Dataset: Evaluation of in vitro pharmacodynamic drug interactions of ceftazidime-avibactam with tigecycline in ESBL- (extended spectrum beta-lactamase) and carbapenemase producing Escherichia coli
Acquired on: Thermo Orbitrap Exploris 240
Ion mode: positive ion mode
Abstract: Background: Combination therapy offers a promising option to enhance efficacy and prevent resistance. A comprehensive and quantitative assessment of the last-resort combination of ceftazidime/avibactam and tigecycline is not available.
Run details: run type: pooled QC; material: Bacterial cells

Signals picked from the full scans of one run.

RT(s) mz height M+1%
254 635.4116 4.1e6 35
255 395.2367 4.2e6 13
255 583.3918 1.5e6 26
255 416.2152 1.4e6 -
255 583.2964 1.1e6 -
255 231.1544 1.1e6 -
255 467.2973 7.5e5 -
255 531.3575 5.6e5 -
256 229.2016 3.5e6 -
256 183.1490 2.1e6 -
256 251.1365 1.9e6 -
256 305.3029 6.0e5 -
257 120.0806 4.1e6 -
257 229.1661 3.2e6 -
257 229.1058 3.0e6 14
257 229.1399 2.8e6 -
257 587.3868 1.7e6 23
257 656.3645 9.1e5 -
257 611.3753 7.5e5 -
258 457.3016 2.7e6 35
258 228.4160 1.2e6 -
258 432.1891 9.9e5 -
258 267.1102 8.3e5 -
259 72.0806 2.7e6 -
259 543.3602 9.5e5 -
259 669.3959 8.3e5 43
259 578.3208 8.0e5 -
260 539.3180 6.2e6 -
260 725.4434 6.3e5 -
261 742.4696 1.8e6 -
261 554.3537 7.1e5 -
261 558.3125 5.9e5 -
261 577.2736 5.9e5 -
261 229.1079 2.9e6 -
261 229.1684 1.7e6 -
261 334.1792 1.3e6 -
261 346.2332 7.7e5 -
261 229.1830 7.6e5 -
262 607.3804 1.2e6 -
263 214.1185 1.4e6 -
263 536.3048 9.8e5 -
263 562.3262 8.8e5 -
263 76.0392 6.6e5 -
263 270.1809 6.1e5 -
263 701.4431 5.8e5 -
263 330.1656 5.2e5 -
264 417.2163 2.4e6 -
264 540.3217 1.7e6 -
264 181.0970 1.1e6 -
264 620.3642 7.2e5 -
265 698.4435 1.9e6 39
265 755.5011 1.4e6 45
265 552.2786 9.5e5 -
265 508.2525 8.3e5 -
265 492.2786 8.1e5 -
265 591.3524 7.1e5 -
266 743.4724 5.8e5 -
266 575.4021 5.7e5 -
266 297.1554 5.3e5 -
267 225.1598 4.2e6 13
267 212.0740 1.3e6 -
267 559.3805 1.1e6 -
267 418.2198 5.8e5 -
268 72.0806 2.4e6 -
268 392.2177 2.0e6 24
268 243.1831 1.6e6 -
269 561.3682 5.2e6 16
269 711.4749 1.5e6 43
269 265.1445 7.6e5 -
269 664.4313 6.3e5 -
269 633.3960 6.1e5 -
270 299.1598 1.3e6 -
270 358.2082 1.3e6 19
270 714.4747 6.0e5 -
270 60.0442 5.8e5 -
270 173.1395 5.6e5 -
271 201.1233 4.1e6 -
271 188.0705 6.6e5 -
271 229.1339 5.4e5 -
271 543.3860 5.2e5 -
272 173.1283 3.7e6 -
272 158.0963 1.5e6 -
272 221.0919 1.2e6 -
273 423.2599 2.9e6 23
273 663.4277 2.1e6 -
273 546.3491 1.9e6 -
273 103.0540 7.7e5 -
273 229.2036 6.7e5 -
273 527.3067 6.5e5 -
274 473.2965 4.1e6 31
274 214.0862 2.1e6 -
274 530.3542 1.6e6 -
274 433.2439 7.2e5 -
274 218.1578 5.2e5 -
274 287.1711 1.6e6 -
274 685.4095 6.4e5 -
274 60.0443 5.5e5 -
275 626.3750 2.3e6 41
275 302.2071 1.6e6 16
275 264.1358 1.3e6 -
